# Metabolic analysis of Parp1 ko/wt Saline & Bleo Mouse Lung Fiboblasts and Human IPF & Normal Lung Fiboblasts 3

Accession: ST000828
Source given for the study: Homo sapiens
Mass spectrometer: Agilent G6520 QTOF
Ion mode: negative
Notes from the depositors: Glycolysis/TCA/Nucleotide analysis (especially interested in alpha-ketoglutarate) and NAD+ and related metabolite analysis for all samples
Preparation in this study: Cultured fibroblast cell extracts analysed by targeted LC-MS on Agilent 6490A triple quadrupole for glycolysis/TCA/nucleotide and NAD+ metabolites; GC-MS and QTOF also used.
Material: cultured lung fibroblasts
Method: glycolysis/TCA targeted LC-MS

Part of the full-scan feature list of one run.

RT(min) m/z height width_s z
32.27 380.992 5.7e2 17 -
32.28 806.227 7.9e2 8 -
32.28 450.098 4.8e2 20 -
32.30 209.066 7.1e2 31 -
32.30 325.017 6.6e2 11 -
32.32 436.085 4.6e2 15 -
32.33 286.106 5.5e2 15 -
32.35 1046.007 8.2e2 19 -
32.35 469.943 4.7e2 17 -
32.37 1176.236 1.0e3 30 1
32.37 271.084 8.8e2 15 -
32.37 305.247 8.3e2 5 -
32.37 935.962 8.0e2 10 -
32.37 183.002 7.5e2 6 -
32.37 1006.978 5.7e2 17 -
32.37 303.231 5.7e2 43 -
32.37 211.061 5.7e2 12 -
32.37 481.959 5.5e2 11 -
32.38 249.974 7.3e2 44 -
32.38 272.882 5.4e2 25 -
32.38 286.100 5.2e2 10 -
32.38 423.092 4.9e2 9 -
32.40 897.017 8.4e2 31 -
32.40 347.009 8.4e2 36 -
32.40 858.981 6.8e2 26 -
32.40 332.913 6.7e2 30 -
32.40 867.002 6.6e2 8 -
32.40 113.021 6.1e2 18 -
32.40 380.992 4.7e2 12 -
32.42 1007.991 9.8e2 11 -
32.42 345.012 7.6e2 10 -
32.42 796.021 7.4e2 54 -
32.42 757.977 6.0e2 41 -
32.43 305.020 1.1e3 12 -
32.43 223.022 7.0e2 14 -
32.43 593.977 6.9e2 28 -
32.43 116.073 5.3e2 41 -
32.43 481.962 4.8e2 55 -
32.45 235.180 1.1e3 52 -
32.45 209.932 7.0e2 13 -
32.47 177.042 7.1e2 12 -
32.47 262.061 7.0e2 4 -
32.47 250.037 6.4e2 10 -
32.48 725.520 6.0e2 44 -
32.48 984.997 5.9e2 12 -
32.48 325.184 5.5e2 23 -
32.48 92.928 5.5e2 26 -
32.55 253.218 8.6e2 10 -
32.55 209.070 8.2e2 14 -
32.55 209.933 7.1e2 46 -
32.55 183.007 6.9e2 14 -
32.56 715.974 8.1e2 24 -
32.56 257.926 8.0e2 42 -
32.56 130.088 7.6e2 16 -
32.56 209.936 7.3e2 9 -
32.56 345.083 5.8e2 22 -
32.56 727.545 5.3e2 13 -
32.56 909.054 4.7e2 35 -
32.58 271.155 6.8e2 54 -
32.58 314.904 6.7e2 25 -
32.60 211.067 6.5e2 10 -
32.61 293.178 8.4e2 39 -
32.61 311.169 8.3e2 18 -
32.61 417.069 7.7e2 33 -
32.61 150.934 6.4e2 30 -
32.61 416.085 4.8e2 23 -
32.63 136.935 8.1e2 50 -
32.63 225.079 6.2e2 31 -
32.65 276.932 5.2e2 19 -
32.66 177.038 6.7e2 11 -
32.66 173.955 6.2e2 19 -
32.66 257.237 5.2e2 17 -
32.68 357.929 9.0e2 11 -
32.68 417.075 6.3e2 10 -
32.68 279.229 6.0e2 14 -
32.68 242.176 4.7e2 12 -
32.70 174.988 6.7e2 9 -
32.70 249.971 6.1e2 15 -
32.73 271.153 4.9e2 7 -
32.75 223.023 6.5e2 8 -
32.75 234.922 6.0e2 13 -
32.75 189.009 4.6e2 8 -
32.76 336.898 7.3e2 38 -
32.78 248.039 9.6e2 8 -
32.78 274.050 8.7e2 62 -
32.78 174.953 7.5e2 7 -
32.78 269.245 6.6e2 13 -
32.81 249.975 6.4e2 7 -
32.83 1031.016 1.1e3 101 -
32.83 263.050 1.0e3 11 -
32.83 299.002 8.9e2 20 -
32.83 968.999 8.4e2 121 -
32.83 209.067 6.8e2 14 -
32.83 151.053 6.7e2 26 -
32.83 325.015 6.4e2 15 -
32.83 250.037 6.2e2 40 -
32.83 984.984 5.3e2 18 -
32.83 423.087 4.8e2 8 -
32.85 130.086 6.6e2 8 -
32.85 882.021 6.6e2 23 -
